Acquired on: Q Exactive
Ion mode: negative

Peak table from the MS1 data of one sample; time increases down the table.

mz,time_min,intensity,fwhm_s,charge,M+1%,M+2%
406.045,10.51,1.1e5,55,-,-,-
193.036,10.51,8.8e4,26,-,-,-
440.999,10.51,8.2e4,21,-,-,-
318.047,10.51,5.6e4,12,-,-,-
233.012,10.51,5.2e4,10,-,-,-
372.972,10.51,5.0e4,17,-,-,-
123.057,10.51,4.4e4,11,-,-,-
280.984,10.51,4.3e4,14,-,-,-
439.036,10.53,5.1e4,12,-,-,-
406.032,10.54,3.4e5,21,-,-,-
399.043,10.54,1.9e5,12,-,-,-
417.054,10.54,1.7e5,12,1,12,-
88.012,10.54,1.4e5,11,-,-,-
421.025,10.54,1.3e5,15,-,-,-
102.028,10.54,1.1e5,55,-,-,-
455.086,10.54,8.7e4,12,-,-,-
232.047,10.54,4.7e4,6,-,-,-
180.990,10.54,4.5e4,12,-,-,-
291.037,10.54,4.5e4,6,-,-,-
274.057,10.56,4.9e4,14,-,-,-
125.036,10.56,4.9e4,8,-,-,-
443.006,10.56,4.9e4,8,-,-,-
109.041,10.56,4.5e4,9,-,-,-
381.006,10.56,4.4e4,9,-,-,-
229.012,10.59,1.1e5,17,-,-,-
389.035,10.59,8.6e4,14,-,-,-
437.020,10.59,8.4e4,14,-,-,-
415.038,10.59,8.4e4,9,-,-,-
158.083,10.59,6.5e4,20,-,-,-
147.050,10.59,5.5e4,9,-,-,-
140.036,10.59,4.8e4,9,-,-,-
76.012,10.59,4.7e4,14,-,-,-
156.031,10.59,4.4e4,8,-,-,-
175.033,10.61,2.7e5,6,-,-,-
175.089,10.61,1.3e5,11,-,-,-
407.045,10.61,7.0e4,6,-,-,-
88.041,10.61,6.6e4,23,-,-,-
327.035,10.61,5.7e4,18,-,-,-
261.110,10.64,2.3e5,9,-,-,-
390.983,10.64,5.7e4,18,-,-,-
311.063,10.64,4.8e4,5,-,-,-
175.086,10.66,1.4e5,11,-,-,-
191.089,10.66,7.0e4,9,-,-,-
144.031,10.66,5.3e4,15,-,-,-
380.048,10.69,2.1e5,12,-,-,-
197.007,10.69,9.7e4,21,-,-,-
177.041,10.69,8.8e4,33,-,-,-
355.053,10.69,7.0e4,10,-,-,-
182.994,10.69,6.4e4,15,-,-,-
186.005,10.69,6.3e4,23,-,-,-
396.069,10.71,5.0e4,12,-,-,-
103.004,10.71,4.4e5,18,-,-,-
127.004,10.71,4.3e5,6,-,-,-
113.025,10.71,2.7e5,30,-,-,-
175.018,10.71,2.2e5,15,-,-,-
259.023,10.71,1.7e5,16,-,-,-
212.021,10.71,1.2e5,17,-,-,-
172.958,10.71,8.4e4,24,-,-,-
283.031,10.71,8.2e4,15,-,-,-
185.021,10.71,7.4e4,20,-,-,-
411.060,10.71,6.4e4,12,1,32,-
373.040,10.71,5.8e4,12,-,-,-
235.046,10.71,5.7e4,11,-,-,-
172.026,10.71,5.7e4,23,-,-,-
245.031,10.71,5.5e4,15,-,-,-
388.034,10.71,5.5e4,23,-,-,-
205.036,10.71,5.4e4,8,-,-,-
246.074,10.71,4.7e4,11,-,-,-
306.056,10.71,4.6e4,9,-,-,-
357.028,10.71,4.2e4,11,-,-,-
351.058,10.73,3.1e5,8,-,-,-
359.044,10.73,2.5e5,10,1,15,-
319.049,10.73,2.5e5,11,-,-,-
358.048,10.73,7.5e4,8,-,-,-
265.021,10.73,6.3e4,6,-,-,-
318.053,10.73,4.3e4,4,-,-,-
395.065,10.74,3.3e5,12,-,-,-
239.078,10.74,2.2e5,12,-,-,-
95.980,10.74,1.9e5,69,-,-,-
179.048,10.74,1.2e5,15,-,-,-
179.064,10.74,1.0e5,14,-,-,-
367.106,10.74,7.9e4,7,-,-,-
219.037,10.74,7.4e4,12,-,-,-
222.063,10.74,6.7e4,6,-,-,-
178.993,10.74,6.7e4,12,-,-,-
160.026,10.74,6.2e4,17,-,-,-
169.099,10.74,4.7e4,15,-,-,-
362.055,10.74,4.5e4,11,-,-,-
333.060,10.76,6.1e5,11,1,14,4
379.069,10.76,4.2e5,24,-,-,-
201.038,10.76,2.4e5,14,-,-,-
397.081,10.76,1.9e5,10,1,14,-
364.058,10.76,1.6e5,8,-,-,-
480.983,10.76,1.5e5,18,1,15,-
363.075,10.76,1.3e5,11,-,-,-
125.025,10.76,1.2e5,20,-,-,-
153.020,10.76,1.0e5,18,-,-,-
215.033,10.76,9.1e4,11,-,-,-
200.021,10.76,8.6e4,39,-,-,-
394.068,10.76,8.3e4,12,-,-,-
293.052,10.76,8.0e4,12,-,-,-
299.016,10.76,7.8e4,9,-,-,-
143.035,10.76,7.0e4,51,-,-,-
221.061,10.76,6.7e4,15,-,-,-
310.051,10.76,6.6e4,15,-,-,-
157.012,10.76,4.6e4,17,-,-,-
396.084,10.76,4.6e4,11,-,-,-
236.042,10.78,4.9e4,12,-,-,-
133.009,10.79,2.8e5,8,-,-,-
332.032,10.79,2.4e5,9,-,-,-
359.121,10.79,1.7e5,9,-,-,-
88.988,10.79,1.5e5,5,-,-,-
405.049,10.79,1.2e5,20,-,-,-
142.015,10.79,8.6e4,17,-,-,-
373.023,10.79,7.8e4,14,-,-,-
123.009,10.79,6.0e4,24,-,-,-
564.961,10.79,5.7e4,15,-,-,-
296.964,10.79,5.6e4,12,-,-,-
139.004,10.79,5.4e4,15,-,-,-
397.033,10.79,4.7e4,8,-,-,-
391.014,10.79,4.2e4,11,-,-,-
410.988,10.79,4.1e4,14,-,-,-
321.064,10.81,4.5e5,8,1,8,71
321.028,10.81,4.1e5,12,1,13,-
365.037,10.81,3.6e5,18,1,15,-
349.042,10.81,1.1e5,16,-,-,-
320.068,10.81,9.8e4,8,-,-,-
350.055,10.81,6.9e4,9,-,-,-
382.063,10.81,3.2e5,9,1,18,-
206.031,10.81,2.8e5,12,-,-,-
376.022,10.81,2.3e5,13,-,-,-
394.032,10.81,2.1e5,14,-,-,-
353.037,10.81,2.0e5,10,1,13,-
132.974,10.81,1.8e5,14,-,-,-
141.020,10.81,1.6e5,26,-,-,-
175.087,10.81,1.2e5,11,-,-,-
320.031,10.81,1.1e5,12,-,-,-
133.007,10.81,8.7e4,8,-,-,-
289.038,10.81,7.1e4,8,-,-,-
502.952,10.81,7.1e4,12,-,-,-
112.004,10.81,6.8e4,14,-,-,-
279.054,10.81,6.2e4,5,-,-,-
331.031,10.81,5.1e4,14,-,-,-
409.100,10.81,5.1e4,14,-,-,-
127.040,10.81,4.8e4,12,-,-,-
174.948,10.81,4.6e4,9,-,-,-
477.070,10.81,4.2e4,5,-,-,-
348.039,10.83,1.3e5,9,-,-,-
369.033,10.83,1.0e5,14,1,23,-
318.016,10.84,5.6e5,9,-,-,-
274.026,10.84,4.0e5,8,-,-,-
277.038,10.84,3.6e5,12,1,14,-
133.019,10.84,2.6e5,12,-,-,-
133.055,10.84,2.5e5,9,-,-,-
308.993,10.84,2.4e5,8,-,-,-
80.965,10.84,1.6e5,81,-,-,-
236.989,10.84,1.4e5,11,-,-,-
305.033,10.84,1.3e5,12,1,19,-
396.032,10.84,1.2e5,12,-,-,-
392.029,10.84,1.1e5,11,-,-,-
174.005,10.84,1.0e5,14,-,-,-
276.041,10.84,8.3e4,11,-,-,-
247.027,10.84,7.3e4,9,-,-,-
159.030,10.84,6.3e4,20,-,-,-
304.037,10.84,5.9e4,6,-,-,-
109.041,10.84,5.0e4,9,-,-,-
387.043,10.84,4.9e4,17,-,-,-
362.006,10.86,2.5e5,12,-,-,-
315.017,10.86,1.1e5,11,-,-,-
127.004,10.86,4.2e5,125,-,-,-
198.986,10.86,1.5e5,15,-,-,-
359.008,10.86,1.2e5,11,-,-,-
374.018,10.86,1.2e5,11,1,20,-
185.112,10.86,1.0e5,55,-,-,-
347.003,10.86,8.1e4,10,-,-,-
365.018,10.86,7.7e4,15,-,-,-
394.045,10.86,7.3e4,13,-,-,-
159.011,10.86,6.7e4,12,-,-,-
294.984,10.86,6.0e4,14,-,-,-
407.009,10.86,5.7e4,17,-,-,-
319.068,10.86,5.2e4,12,-,-,-
386.971,10.86,5.1e4,9,-,-,-
398.980,10.86,4.4e4,6,-,-,-
463.073,10.86,4.3e4,11,-,-,-
352.983,10.88,5.9e4,11,-,-,-
321.018,10.88,5.2e4,9,-,-,-
445.054,10.88,5.0e4,11,-,-,-
133.020,10.89,3.2e5,11,-,-,-
78.959,10.89,1.6e5,14,-,-,-
132.972,10.89,1.6e5,9,-,-,-
307.032,10.89,1.4e5,11,-,-,-
201.005,10.89,1.2e5,15,-,-,-
175.034,10.89,9.9e4,6,-,-,-
158.010,10.89,8.5e4,26,-,-,-
376.999,10.89,6.4e4,10,-,-,-
125.036,10.89,5.3e4,12,-,-,-
133.029,10.89,5.1e4,11,-,-,-
203.001,10.89,4.4e4,8,-,-,-
124.041,10.89,4.2e4,8,-,-,-
168.991,10.91,3.9e5,14,-,-,-
